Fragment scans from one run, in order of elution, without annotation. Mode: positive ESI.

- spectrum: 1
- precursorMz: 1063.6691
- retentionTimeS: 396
#m/e,INTENSITY
104.1074,23.2
184.0743,15.4
396.9021,16.9
467.1968,17.8
484.2745,9.6
496.4011,12.3
502.3268,13.4
507.2396,10.5
508.2513,9.9
515.8718,15.1
520.3397,83.1
521.3411,44.1
531.2450,15.6
542.3210,100.0
542.3803,10.3
543.3162,13.8
544.3353,91.9
544.4387,12.3
545.3460,49.3
545.4178,15.4
546.3363,25.0
560.3888,13.2
566.3150,29.8
567.3350,12.5
568.3416,23.5
579.1256,9.6
590.3203,16.7
591.3048,11.0
606.1899,11.4
623.4109,12.5
647.4311,14.0
726.3861,14.3
740.4041,9.9
876.7916,10.5
923.2316,10.5
1063.6671,28.3

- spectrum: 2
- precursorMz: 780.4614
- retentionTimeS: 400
#m/e,INTENSITY
96.9501,7.6
120.0868,9.9
155.0127,9.3
172.9014,9.1
184.0746,100.0
185.0750,9.9
200.9564,8.1
301.1768,8.5
307.1152,7.3
313.2715,12.4
323.1630,8.4
360.2249,9.1
363.2230,7.3
391.2451,13.2
392.2588,7.2
394.4039,7.3
412.2234,7.5
413.2305,12.6
415.2479,7.0
435.6820,9.4
441.2722,7.2
455.1809,10.2
479.1534,7.9
496.2382,7.2
546.1340,7.2
567.1818,7.5
576.5273,9.4
584.2566,8.8
586.2330,9.1
601.2141,7.6
625.1852,8.5
689.7552,10.5
704.3872,8.4
763.4346,7.9
766.4199,7.8
778.4381,13.2

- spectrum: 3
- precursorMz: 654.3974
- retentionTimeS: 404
#m/e,INTENSITY
109.1034,5.8
141.0110,4.6
155.0046,5.2
178.9390,4.3
184.0731,100.0
185.0763,11.1
186.0712,5.0
261.0739,5.1
271.0504,4.4
313.2792,7.2
314.2702,4.7
327.1923,4.3
333.1992,14.8
337.0347,5.0
337.1369,5.2
339.2974,4.7
357.1382,4.7
373.0902,4.6
374.0277,5.1
385.2533,4.6
391.2838,5.8
418.9222,4.2
449.1950,4.3
496.3419,8.2
504.1922,4.7
513.3254,4.8
528.2405,4.8
561.0352,4.3
616.1729,11.5
617.1824,4.4
618.3799,12.1
619.3642,5.5
626.3294,5.9
637.0560,4.5
647.3879,5.0
652.3835,9.3

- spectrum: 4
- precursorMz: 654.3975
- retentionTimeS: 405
#m/e,INTENSITY
95.0880,5.7
104.1114,4.2
146.0693,4.1
149.0271,5.0
167.8704,4.7
169.0960,5.0
184.0323,5.0
184.0736,100.0
185.0751,18.9
186.0756,4.8
192.9863,4.6
221.1040,4.3
240.0930,4.9
243.0932,5.1
283.1639,5.4
311.1977,6.2
313.2744,4.8
313.3299,4.1
329.1692,5.9
333.2039,15.8
343.2182,4.9
347.0228,4.2
351.1974,4.7
377.2136,6.8
465.3178,4.6
471.1505,4.1
519.3010,4.4
546.3712,5.3
560.2537,4.4
569.0963,4.2
574.2578,6.5
612.3885,4.1
616.1824,7.0
618.4003,8.8
619.3755,6.2

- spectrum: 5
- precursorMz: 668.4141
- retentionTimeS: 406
#m/e,INTENSITY
74.9110,5.9
124.9981,8.0
146.9860,4.7
180.1081,4.7
184.0729,100.0
185.0784,10.1
186.0757,11.0
251.1015,4.9
271.1156,5.1
282.2781,6.1
293.2095,4.9
294.1429,5.6
295.0811,7.2
313.2728,16.9
337.2753,4.5
342.1334,4.8
343.2374,5.0
347.2248,6.1
349.3260,5.3
360.2099,6.0
394.1631,5.0
394.2104,4.5
459.2358,4.7
467.2965,5.2
478.3357,5.0
482.7281,6.0
492.2344,6.0
496.4641,4.7
552.4047,5.6
573.1720,5.9
578.3520,4.7
580.3496,8.1
632.3865,7.9
633.3916,4.8
654.3453,5.6
668.4240,5.5

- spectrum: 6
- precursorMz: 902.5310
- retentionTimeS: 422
#m/e,INTENSITY
55.0118,12.5
120.0671,11.0
184.0730,100.0
186.2066,11.4
303.2292,12.7
335.2630,12.9
349.2255,13.5
353.2714,12.5
365.1803,13.3
375.2199,12.2
393.2657,15.6
440.2996,12.0
450.3334,11.8
481.2484,11.4
522.3581,19.3
525.3381,14.3
560.1920,11.0
573.3763,14.9
580.3517,11.8
581.3625,13.3
602.3380,16.0
607.3757,11.0
620.2789,10.8
658.3784,11.8
663.0792,10.8
700.3830,10.6
777.0386,11.8
800.4771,11.6
845.8913,10.8
866.5220,23.9
882.5034,17.4
884.5062,17.0
885.5436,14.7
898.5049,19.3
898.5902,11.4
900.5164,24.1

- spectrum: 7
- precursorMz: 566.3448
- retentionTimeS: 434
#m/e,INTENSITY
109.1035,9.5
138.0875,8.4
149.1315,8.8
165.1643,10.0
184.0710,14.6
187.1003,10.5
191.0775,7.9
213.0590,11.6
233.1097,8.2
239.2438,10.2
242.2842,100.0
243.0406,8.2
243.2824,12.3
253.9510,8.8
259.0095,9.3
259.9894,9.1
266.2869,9.3
279.1510,8.6
313.2735,45.2
315.0283,8.9
327.2930,8.2
353.1823,9.1
367.1478,8.2
380.2234,9.6
391.2366,7.9
401.2634,8.4
407.3075,15.5
423.3101,48.8
423.3593,11.6
424.3099,15.0
425.3132,8.0
426.3352,8.0
455.1601,9.5
545.3219,8.6
546.3204,9.1
564.3690,14.6

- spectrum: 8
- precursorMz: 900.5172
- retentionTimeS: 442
#m/e,INTENSITY
104.1036,10.3
142.0347,11.7
184.0731,100.0
185.0733,11.5
210.0919,13.8
239.0865,12.4
291.0177,10.3
312.6892,17.2
313.2700,9.9
343.3024,10.1
348.1933,10.3
365.7082,12.5
475.3660,11.0
479.3268,11.2
516.3643,11.0
540.0228,11.7
575.2242,11.3
583.3145,16.2
620.3873,15.0
627.2338,9.4
628.1900,12.0
639.0630,9.4
639.3834,13.1
714.6425,10.5
715.4611,9.9
730.0449,11.5
743.4636,9.6
843.4468,9.6
850.6380,10.1
851.4905,9.8
864.5024,9.6
881.5361,9.6
892.5130,9.6
898.4526,9.8
898.5106,21.8
900.5279,30.0

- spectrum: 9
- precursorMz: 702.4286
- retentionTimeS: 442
#m/e,INTENSITY
109.0658,7.0
121.0252,6.0
125.0023,5.4
131.8751,5.3
164.0716,5.9
169.0440,5.5
177.8501,7.2
184.0738,100.0
184.1263,5.4
185.0796,8.1
191.1100,5.6
252.0723,5.5
305.1370,5.5
321.1360,5.2
341.3081,8.4
342.3134,7.2
349.2351,17.5
351.2602,7.4
363.2794,6.5
373.2335,26.1
374.2339,13.6
447.1664,5.4
459.2991,5.5
465.2184,6.8
478.3250,5.2
525.3422,6.2
561.3801,5.7
562.4427,5.9
584.3038,5.3
632.3421,5.7
640.3187,6.4
644.1889,6.0
644.3100,5.6
644.4462,6.2
645.3299,8.2
686.3651,5.6

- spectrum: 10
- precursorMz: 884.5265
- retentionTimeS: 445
#m/e,INTENSITY
124.9958,6.5
137.0591,6.3
173.1053,5.0
183.9378,5.0
184.0725,100.0
185.0777,6.2
224.1082,5.6
251.0699,6.0
309.1459,5.3
339.2786,6.9
362.1100,6.6
365.2602,5.1
373.2242,5.8
398.1948,5.9
399.3499,5.8
407.1588,5.7
450.3631,6.2
463.1589,5.1
490.4409,5.8
496.3495,9.9
501.8065,7.3
506.3051,5.5
529.4240,5.7
548.2357,5.3
551.3118,5.2
553.4189,5.6
555.4081,5.8
629.3272,6.8
701.4545,5.6
707.3446,5.4
768.2699,6.4
825.3948,8.3
868.5232,5.3
882.4846,7.3
882.5354,6.1
884.5133,21.6

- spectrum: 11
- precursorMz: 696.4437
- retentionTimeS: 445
#m/e,INTENSITY
49.8980,9.3
74.9334,8.1
149.0585,8.9
176.0733,7.3
184.0727,100.0
184.1134,7.1
203.1434,7.3
242.2847,7.3
310.3109,8.4
341.2992,7.0
347.2076,7.0
349.2335,17.7
350.2307,8.1
352.2858,9.2
362.1440,7.3
369.2983,7.9
373.2316,27.4
390.2420,8.5
397.3503,8.4
452.2423,9.6
461.2827,6.8
473.2711,8.0
478.3313,10.0
494.2297,7.2
502.3441,7.7
503.0452,7.0
507.3702,8.4
513.3293,9.7
515.3407,7.6
515.4393,7.0
516.3932,7.3
553.3488,8.1
555.4034,7.5
557.3492,7.9
608.3855,7.2
696.4352,8.8

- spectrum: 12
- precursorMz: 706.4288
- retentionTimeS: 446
#m/e,INTENSITY
113.0651,5.0
124.9960,6.9
169.0185,5.2
184.0732,100.0
185.0781,13.1
191.0719,8.4
263.1206,4.2
283.0191,5.3
315.2824,4.5
341.3055,10.3
342.3055,5.5
355.1799,4.4
355.2249,4.4
359.8217,4.8
365.3024,5.0
373.2312,6.1
397.2298,4.4
409.2971,5.8
410.2486,4.8
449.3198,4.3
451.3513,5.8
478.3397,4.6
523.3605,5.7
526.2823,5.2
549.4238,4.4
561.3914,5.5
564.3170,4.6
568.4091,6.4
587.2950,4.8
618.5185,5.1
643.3027,4.5
643.3903,4.9
644.3588,5.0
645.2755,5.1
704.3906,6.4
704.4542,5.2

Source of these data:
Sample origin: Mus musculus
Mass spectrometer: maXis
Extract: ethanol-water (9:1)
Sex: female
Genotype: specific pathogen free
Method: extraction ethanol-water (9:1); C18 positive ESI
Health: healthy
Dataset: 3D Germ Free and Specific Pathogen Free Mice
